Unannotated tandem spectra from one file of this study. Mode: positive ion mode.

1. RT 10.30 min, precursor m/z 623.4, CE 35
606.4=100
605.5=57
495.1=32
344.4=29
435.0=26
307.0=19
431.3=12
332.3=12
263.0=10
403.1=9
326.3=8
350.3=7
235.1=7
613.8=6
361.3=6
604.6=5
563.2=5
420.5=5

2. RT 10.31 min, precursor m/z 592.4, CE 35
574.4=100
408.3=52
583.2=26
428.3=22
321.2=21
355.3=18
410.3=14
390.4=13
234.2=11
521.4=11
446.4=9
373.2=9
341.1=8
354.5=7
392.3=6
272.2=6
315.1=6
411.3=6

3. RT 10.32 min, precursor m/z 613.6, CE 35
604.7=100
485.3=99
596.1=74
551.5=51
358.1=50
357.1=44
595.1=39
356.0=38
604.0=37
307.2=36
521.1=32
486.2=27
540.8=24
544.7=20
505.1=20
355.1=18
427.9=17
549.1=17

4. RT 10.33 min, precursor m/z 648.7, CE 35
630.5=100
636.5=41
567.7=30
555.7=11
411.3=9
324.0=8
584.0=8
639.6=7
638.8=7
521.0=7
631.8=6
498.1=6
556.9=6
462.1=5
480.2=5
520.0=4
561.7=4
574.9=3

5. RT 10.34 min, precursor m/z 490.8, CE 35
349.7=100
473.2=84
417.0=57
481.4=56
472.0=50
482.2=49
380.8=46
447.0=39
434.0=35
363.1=32
491.0=32
463.0=31
462.4=29
426.3=28
474.1=27
398.4=24
416.1=24
341.1=23

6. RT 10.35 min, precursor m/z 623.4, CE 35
606.5=100
605.7=61
495.1=39
344.3=30
434.9=28
307.1=21
431.2=18
605.0=15
332.1=14
263.2=12
326.1=9
350.2=9
403.3=7
235.2=7
321.2=6
343.5=6
614.2=6
361.3=5

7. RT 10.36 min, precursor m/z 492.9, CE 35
307.1=100
365.2=53
475.0=30
483.5=29
484.4=27
419.1=26
364.0=23
345.0=21
378.0=21
474.1=20
450.9=20
472.9=16
477.3=16
464.7=16
382.9=15
427.1=14
433.1=14
492.9=13

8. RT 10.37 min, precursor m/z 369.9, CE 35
363.3=100
351.7=81
307.0=78
369.9=19
313.0=17
300.2=15
242.9=13
295.1=12
313.9=11
311.8=10
296.2=10
260.8=9
327.1=9
240.9=8
325.9=8
281.2=8
242.2=7
309.3=7

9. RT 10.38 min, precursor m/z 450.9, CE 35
345.0=100
391.0=89
323.0=23
451.0=19
307.0=13
408.0=13
324.0=13
377.1=11
406.9=11
436.7=10
442.8=9
379.2=9
408.9=9
422.9=8
432.4=8
433.1=8
441.0=7
431.4=7

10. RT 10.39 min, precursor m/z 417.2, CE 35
175.0=100
399.3=41
231.9=27
254.2=25
354.0=21
216.2=18
398.4=17
342.9=16
202.1=16
249.9=13
344.9=12
363.4=12
408.0=11
242.3=10
400.4=10
289.2=8
357.0=8
361.0=8

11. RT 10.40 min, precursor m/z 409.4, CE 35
351.8=100
294.2=96
391.0=52
392.2=48
346.0=32
399.8=30
344.7=23
335.1=21
299.8=18
351.2=18
365.1=17
317.0=17
352.8=16
318.8=15
207.7=14
394.4=13
365.9=12
389.6=12

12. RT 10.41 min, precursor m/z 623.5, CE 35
606.5=100
605.7=74
495.1=38
434.9=31
344.3=28
307.0=19
431.1=16
332.2=15
614.1=13
263.1=10
403.3=9
326.3=9
350.1=8
235.0=7
361.3=6
449.1=6
343.3=6
604.9=5

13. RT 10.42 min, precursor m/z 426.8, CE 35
240.9=100
214.8=31
344.9=23
298.0=22
258.7=21
299.0=15
232.6=10
296.8=9
307.1=7
417.6=7
241.9=6
405.9=6
408.2=6
409.0=5
358.7=5
316.8=5
315.9=4
308.1=4

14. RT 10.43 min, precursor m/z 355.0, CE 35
168.0=100
226.9=43
284.7=25
185.8=23
244.8=12
296.9=11
227.9=11
337.1=9
266.9=7
355.1=7
150.0=6
298.9=6
310.9=6
245.9=5
346.4=5
345.6=5
338.1=5
298.0=5

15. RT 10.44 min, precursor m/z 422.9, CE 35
413.2=100
348.8=18
414.0=18
404.5=17
295.0=17
394.6=14
405.1=12
307.0=10
312.7=7
332.0=7
333.0=6
273.0=6
288.1=6
288.8=6
366.9=6
308.2=6
330.9=6
309.1=5

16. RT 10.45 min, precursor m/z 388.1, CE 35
278.0=100
258.0=86
360.8=84
260.0=76
312.1=68
370.3=61
388.1=59
359.7=58
332.9=57
378.8=48
325.0=46
260.8=45
244.0=42
342.8=41
303.0=35
328.4=34
331.9=34
324.3=33

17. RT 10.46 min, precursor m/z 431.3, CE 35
303.1=100
316.3=31
413.2=31
357.1=27
256.9=24
360.8=16
343.1=13
346.7=12
414.4=12
402.6=11
349.0=10
321.0=10
360.2=10
342.4=9
403.6=8
421.7=8
370.6=8
263.8=8

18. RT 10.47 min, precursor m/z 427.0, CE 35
214.8=100
345.1=76
298.9=57
232.8=30
297.0=22
409.2=18
241.0=17
358.9=15
307.2=14
241.9=14
408.1=12
317.0=11
417.8=11
352.9=10
363.1=9
299.9=9
426.8=9
407.0=8

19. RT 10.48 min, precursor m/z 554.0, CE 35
545.1=100
413.5=39
404.6=20
490.0=18
535.7=17
536.5=16
544.5=15
493.2=7
490.8=7
471.4=7
510.2=6
355.4=6
227.0=6
509.0=5
425.0=5
438.3=5
546.2=5
340.3=4

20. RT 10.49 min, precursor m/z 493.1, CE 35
307.1=100
365.1=99
475.0=52
474.3=46
345.1=28
493.1=28
448.6=25
362.9=25
429.9=25
433.2=23
434.9=22
343.1=22
406.0=18
466.0=17
480.8=16
428.7=15
419.0=15
364.2=14

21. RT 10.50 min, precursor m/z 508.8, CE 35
345.1=100
500.2=96
380.8=86
214.9=49
491.3=39
490.5=36
434.8=28
444.1=27
358.8=26
508.6=24
444.8=23
398.3=20
232.5=17
449.3=16
433.9=16
465.1=16
398.9=16
445.9=16

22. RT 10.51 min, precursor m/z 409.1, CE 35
351.8=100
399.7=34
391.2=31
364.2=23
409.0=20
316.9=18
390.4=18
364.9=18
294.1=16
345.1=16
353.0=16
348.8=16
280.8=15
318.9=14
367.6=13
334.9=13
394.3=12
259.0=11

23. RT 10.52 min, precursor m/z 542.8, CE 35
533.3=100
534.2=68
524.8=67
415.2=60
468.9=57
527.2=52
414.2=43
498.4=39
466.3=39
427.3=37
525.8=35
499.4=34
523.9=34
472.7=32
468.2=32
475.0=32
478.9=30
467.0=28

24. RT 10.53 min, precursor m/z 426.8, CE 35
240.8=100
215.0=43
345.1=41
299.0=25
297.9=24
258.8=23
232.7=16
307.1=12
297.0=12
409.2=11
359.1=10
408.1=7
418.0=7
406.0=6
352.1=6
241.8=6
308.1=5
315.6=5

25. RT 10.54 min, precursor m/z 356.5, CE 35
311.0=100
328.9=33
285.9=33
227.9=31
328.1=29
269.9=26
252.0=25
347.2=24
296.9=22
168.9=21
285.0=20
243.0=19
287.0=18
282.1=16
289.2=15
246.9=15
312.4=14
283.9=14

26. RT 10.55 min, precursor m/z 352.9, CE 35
224.8=100
288.9=75
296.9=68
226.9=55
314.8=52
308.8=49
334.9=39
242.6=29
244.6=29
225.9=27
353.0=23
342.9=18
346.2=18
243.9=18
282.3=17
201.9=17
295.7=16
229.9=15

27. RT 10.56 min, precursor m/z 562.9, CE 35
553.7=100
554.8=93
545.6=29
544.8=17
435.0=17
502.0=13
452.8=7
490.3=6
501.3=6
489.0=5
345.0=5
435.9=5
395.3=5
449.0=4
481.0=4
498.7=4
492.8=3
472.2=3

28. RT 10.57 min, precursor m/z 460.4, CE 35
460.8=100
442.9=66
403.7=65
451.0=58
415.0=51
333.0=45
310.9=41
386.1=41
346.1=38
432.9=36
452.0=35
393.1=34
396.1=32
367.8=32
333.9=28
345.1=27
386.9=27
276.0=27

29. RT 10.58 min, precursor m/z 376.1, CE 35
366.7=100
311.9=87
348.9=66
308.0=54
331.1=45
348.1=28
250.0=24
320.9=23
358.1=21
282.9=20
318.0=17
248.9=16
319.5=16
357.0=15
316.0=15
243.1=15
338.9=14
257.0=14

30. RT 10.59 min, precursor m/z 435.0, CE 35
307.0=100
378.7=3
434.9=2
416.8=1
360.7=1
426.0=1
308.8=1
308.0=1

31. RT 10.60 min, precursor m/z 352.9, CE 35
224.8=100
314.8=74
288.9=65
296.9=56
242.8=34
225.8=28
226.9=27
279.0=23
244.8=22
353.0=21
263.0=21
343.6=21
243.8=20
201.9=19
347.4=19
335.1=19
231.0=18
215.9=17

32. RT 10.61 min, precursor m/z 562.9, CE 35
553.9=100
554.6=98
545.7=27
544.7=24
501.7=21
435.0=17
498.6=8
490.1=7
395.4=7
452.9=6
489.1=5
436.0=5
345.0=4
481.2=4
480.2=3
471.4=3
412.9=3
449.0=3

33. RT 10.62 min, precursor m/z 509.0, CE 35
345.2=100
380.9=93
490.8=59
500.5=57
499.6=51
508.9=32
214.8=32
398.7=30
434.5=28
448.8=28
464.4=21
444.5=20
232.6=19
445.6=18
296.7=16
440.6=16
435.2=16
359.3=16

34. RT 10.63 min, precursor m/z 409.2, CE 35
351.8=100
399.6=51
365.1=48
345.5=43
294.2=42
390.8=41
353.0=36
394.7=33
400.3=29
364.0=26
408.9=25
351.1=24
392.5=23
381.8=22
281.1=21
391.6=20
400.9=20
335.1=18

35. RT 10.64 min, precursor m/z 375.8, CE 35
306.9=100
310.9=97
223.9=31
270.0=20
328.8=19
249.0=19
346.6=19
312.0=16
308.1=15
300.8=14
283.0=14
241.9=13
239.7=11
366.5=9
252.9=9
330.9=8
237.9=8
330.0=8

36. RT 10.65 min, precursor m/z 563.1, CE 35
553.8=100
554.7=75
545.1=32
501.6=20
435.0=15
435.8=14
553.2=10
502.4=8
546.0=8
453.7=6
489.0=6
395.3=5
490.0=4
452.8=4
498.4=4
472.5=4
490.7=4
471.1=4

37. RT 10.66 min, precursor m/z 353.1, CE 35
296.8=100
224.9=92
288.9=88
314.7=78
227.0=47
226.0=39
244.7=36
201.9=33
352.8=31
334.7=30
242.9=29
243.9=26
228.9=24
308.9=21
282.0=20
215.9=20
235.1=20
262.9=20

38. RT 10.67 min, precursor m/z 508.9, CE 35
345.0=100
380.9=83
499.7=59
491.0=51
358.9=42
214.8=42
434.8=41
398.9=24
448.9=21
500.6=19
445.0=16
416.8=16
296.8=16
508.9=16
452.8=15
232.7=14
490.2=14
376.2=14

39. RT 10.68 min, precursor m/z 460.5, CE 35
460.7=100
442.4=90
403.8=86
443.4=73
386.9=69
392.9=61
311.0=54
432.8=53
333.1=45
347.1=45
451.1=44
385.9=44
346.1=42
452.1=39
404.8=39
414.9=37
333.9=36
345.1=32

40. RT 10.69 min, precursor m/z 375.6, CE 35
307.0=100
311.0=83
223.9=22
330.0=19
249.0=14
270.0=14
346.8=13
357.1=11
300.9=10
328.7=10
331.0=10
308.1=9
241.9=9
358.0=9
239.8=8
302.1=7
366.0=7
331.9=7

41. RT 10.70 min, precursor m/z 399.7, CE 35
214.8=100
325.9=32
232.4=30
272.0=21
271.0=15
330.8=14
396.9=12
335.9=11
382.0=11
354.9=11
343.9=11
288.9=11
336.9=10
399.6=10
325.0=9
340.0=8
374.4=8
356.1=8

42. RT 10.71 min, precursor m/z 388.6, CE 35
329.0=100
315.0=43
360.0=29
388.9=27
257.9=26
360.8=25
332.7=25
370.1=23
378.9=23
325.0=17
261.0=17
324.3=17
330.0=16
260.0=15
371.0=14
345.1=13
243.0=12
331.1=12

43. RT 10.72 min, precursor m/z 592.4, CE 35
574.4=100
408.2=60
321.3=22
428.2=19
355.3=18
410.2=18
583.5=15
234.1=14
446.4=12
582.9=12
521.5=10
390.3=10
341.3=10
373.2=9
393.2=7
272.1=6
315.1=6
372.1=6

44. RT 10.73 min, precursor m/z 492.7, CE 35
364.0=100
307.0=65
418.8=34
475.3=34
365.0=33
345.0=30
474.2=23
484.6=21
362.9=19
429.1=15
493.0=13
464.9=13
448.7=13
436.2=12
447.1=12
490.3=11
433.0=11
483.5=11

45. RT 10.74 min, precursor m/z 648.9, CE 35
630.6=100
636.5=37
567.8=30
557.0=13
583.9=12
631.7=11
521.0=11
639.6=9
324.0=9
411.3=8
480.1=6
555.7=6
575.3=5
462.1=5
638.9=5
463.4=4
498.1=4
475.1=4

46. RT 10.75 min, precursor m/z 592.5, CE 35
574.4=100
408.2=57
321.1=25
583.2=24
428.2=23
355.2=19
410.2=13
390.3=13
446.3=13
234.2=13
373.2=12
341.3=9
521.4=8
411.3=7
393.2=7
372.2=7
272.1=6
392.1=6

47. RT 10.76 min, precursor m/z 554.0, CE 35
545.1=100
413.3=23
413.9=20
490.1=18
536.5=17
404.4=15
425.9=12
535.8=9
471.5=6
340.6=6
426.9=6
355.2=6
325.0=5
440.6=5
405.1=5
494.3=4
479.4=3
553.6=3

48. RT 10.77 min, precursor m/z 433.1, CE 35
389.7=100
415.2=94
432.7=85
321.0=82
257.0=71
368.9=68
359.1=62
423.9=55
305.1=53
388.5=47
416.1=44
323.0=43
373.1=41
283.0=40
303.1=35
375.8=33
418.4=33
376.9=30

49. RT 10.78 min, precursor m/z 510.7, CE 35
501.6=100
502.5=18
453.0=17
395.5=15
493.2=14
317.4=13
383.1=9
492.3=7
345.0=7
437.0=6
382.1=5
307.0=5
445.1=5
400.9=5
444.0=4
326.0=3
386.8=3
447.2=3

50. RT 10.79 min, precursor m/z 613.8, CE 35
486.4=100
604.7=94
596.3=67
485.3=61
357.2=48
358.2=42
595.3=39
356.2=37
307.0=34
355.1=25
551.5=17
538.9=14
544.7=14
553.1=14
545.4=13
505.0=13
540.9=13
504.0=12

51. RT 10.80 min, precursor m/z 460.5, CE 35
403.6=100
443.0=30
451.7=20
460.2=19
275.7=16
334.0=15
432.9=15
393.1=14
346.0=14
386.9=12
311.0=12
333.1=12
293.6=12
446.5=11
404.7=11
415.1=11
449.1=11
385.0=10

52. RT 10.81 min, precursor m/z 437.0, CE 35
344.9=100
309.0=12
408.7=3
362.7=3
294.3=3
307.0=2
419.1=2
436.8=1

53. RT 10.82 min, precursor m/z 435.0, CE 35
307.0=100
378.8=3
308.9=2
434.9=1
360.9=1
417.3=1

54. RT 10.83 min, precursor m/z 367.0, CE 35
307.1=100
241.0=78
311.0=41
349.0=36
367.1=26
309.1=23
329.1=22
292.8=19
240.0=16
323.1=16
347.0=15
258.8=14
357.1=13
312.1=13
257.2=12
310.2=12
257.8=11
312.9=10

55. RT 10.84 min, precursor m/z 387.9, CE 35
388.0=100
370.1=93
257.0=90
258.1=89
277.9=86
359.6=83
313.0=80
332.9=66
323.9=66
274.7=62
243.0=59
378.8=56
327.9=51
260.0=49
312.0=49
331.9=45
369.1=45
344.1=44

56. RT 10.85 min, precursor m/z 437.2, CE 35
345.1=100
309.1=26
392.0=4
362.9=3
436.9=2
408.8=2
294.2=2
428.6=2
427.6=2
373.2=2
422.0=2
347.1=2
419.7=1
379.0=1
327.7=1
307.2=1
418.6=1
287.1=1

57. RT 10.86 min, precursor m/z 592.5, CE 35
574.4=100
408.3=62
321.2=24
583.1=23
428.2=21
355.2=18
410.2=15
446.3=14
234.2=12
390.3=11
521.4=11
341.2=8
272.1=7
373.3=6
372.3=6
393.2=6
216.1=6
315.2=5

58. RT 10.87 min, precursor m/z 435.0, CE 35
307.0=100
378.7=3
308.9=2
426.4=1
423.3=1
434.8=1
360.8=1
326.8=1
416.8=1

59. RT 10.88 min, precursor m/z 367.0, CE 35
307.1=100
240.9=71
310.9=37
366.8=36
309.0=30
349.0=27
328.9=22
322.9=18
338.8=17
257.8=15
239.1=13
258.7=13
357.7=13
349.9=12
256.9=11
352.0=11
239.8=11
356.8=10

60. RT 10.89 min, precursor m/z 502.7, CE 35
373.0=100
485.2=76
375.1=72
393.0=45
484.2=44
429.2=37
390.8=36
493.6=35
438.8=32
427.9=32
307.2=30
446.9=28
503.1=28
457.7=26
440.0=24
502.4=21
376.1=21
482.9=20

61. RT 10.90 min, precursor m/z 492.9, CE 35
307.0=100
365.1=53
475.3=46
474.5=42
418.9=36
345.1=32
436.9=21
492.6=21
483.7=21
363.2=18
402.0=15
481.2=15
432.6=15
418.0=12
478.6=11
448.7=11
436.0=11
381.1=10

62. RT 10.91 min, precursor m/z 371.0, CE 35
242.8=100
311.1=23
260.7=20
314.9=12
296.9=11
308.2=10
353.2=9
268.8=9
256.9=8
371.1=8
284.0=7
306.9=7
266.1=6
261.8=6
240.8=6
260.1=6
243.9=5
328.9=5

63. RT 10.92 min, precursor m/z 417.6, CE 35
342.9=100
354.0=98
231.8=68
175.0=59
400.3=57
249.8=53
358.0=50
388.9=42
289.1=35
399.6=31
398.9=31
290.3=29
373.0=29
359.1=26
215.9=26
176.1=26
374.9=25
397.2=24

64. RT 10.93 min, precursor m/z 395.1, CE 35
389.0=100
395.1=97
351.1=63
377.1=63
335.5=60
321.0=57
378.0=56
326.8=56
285.4=43
276.9=37
303.2=37
304.1=36
286.2=36
353.8=33
336.6=32
369.2=31
375.0=31
289.0=27

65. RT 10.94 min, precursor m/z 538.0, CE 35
519.6=100
409.9=58
528.2=28
520.7=28
476.5=26
474.7=24
410.9=18
477.3=15
464.1=14
495.1=14
529.7=13
493.5=13
352.9=13
381.4=13
351.9=12
427.0=10
474.0=9
345.1=9

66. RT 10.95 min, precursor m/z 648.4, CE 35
630.1=100
639.1=59
631.0=36
573.9=32
520.0=31
584.9=29
636.0=29
575.2=28
633.1=21
498.0=20
605.0=20
588.1=18
555.9=18
583.9=17
567.4=14
521.1=13
640.0=13
590.4=12

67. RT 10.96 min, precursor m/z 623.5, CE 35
606.5=100
605.5=45
495.1=37
434.9=26
344.2=25
307.2=16
431.3=15
332.3=11
263.1=10
403.2=9
326.2=8
614.1=7
235.1=6
350.3=6
343.5=5
604.8=5
563.4=5
274.2=5

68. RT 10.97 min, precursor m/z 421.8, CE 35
307.0=100
331.0=82
412.8=47
346.9=42
392.8=34
404.0=33
210.0=30
329.1=28
403.2=21
357.1=19
284.0=17
293.0=17
348.8=16
293.9=14
407.0=14
345.2=13
358.0=12
377.0=12

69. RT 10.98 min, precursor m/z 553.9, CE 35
545.1=100
413.3=23
536.1=15
414.0=14
404.6=14
340.5=8
355.3=8
471.3=8
426.1=8
227.0=8
490.5=7
489.8=7
535.3=7
493.2=6
325.1=5
440.2=5
448.7=5
472.5=3

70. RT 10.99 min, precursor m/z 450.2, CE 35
323.0=100
405.0=40
315.6=30
391.0=28
432.6=23
321.9=22
438.8=18
431.5=17
316.4=16
442.0=15
340.7=12
375.9=12
385.9=11
449.9=11
392.9=11
375.1=10
265.0=10
441.3=9

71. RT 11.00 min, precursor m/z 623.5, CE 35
606.5=100
605.5=43
495.1=36
435.0=25
344.3=23
307.1=18
431.2=15
332.2=11
263.1=10
614.2=10
403.2=8
350.1=8
235.2=7
326.2=7
604.8=6
343.5=5
274.1=5
361.4=4

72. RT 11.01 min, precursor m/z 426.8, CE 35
240.8=100
214.9=33
345.1=30
297.9=19
258.8=16
298.9=14
297.1=10
232.6=8
409.0=7
241.8=7
359.0=6
315.2=5
408.2=5
307.9=4
307.1=4
417.4=4
426.9=3
405.9=3

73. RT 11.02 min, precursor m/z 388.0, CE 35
257.9=100
359.9=87
342.7=70
259.9=64
387.9=64
378.9=63
311.9=50
278.0=48
370.0=48
319.9=42
361.8=41
343.9=40
377.8=39
261.0=39
325.1=39
314.2=37
277.1=37
332.0=35

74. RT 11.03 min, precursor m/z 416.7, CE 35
175.0=100
399.3=34
398.3=26
254.3=25
216.2=24
230.9=20
202.1=19
344.9=13
363.3=13
249.9=13
407.5=12
231.8=11
353.9=10
416.8=10
342.9=9
288.1=9
345.9=9
342.0=9
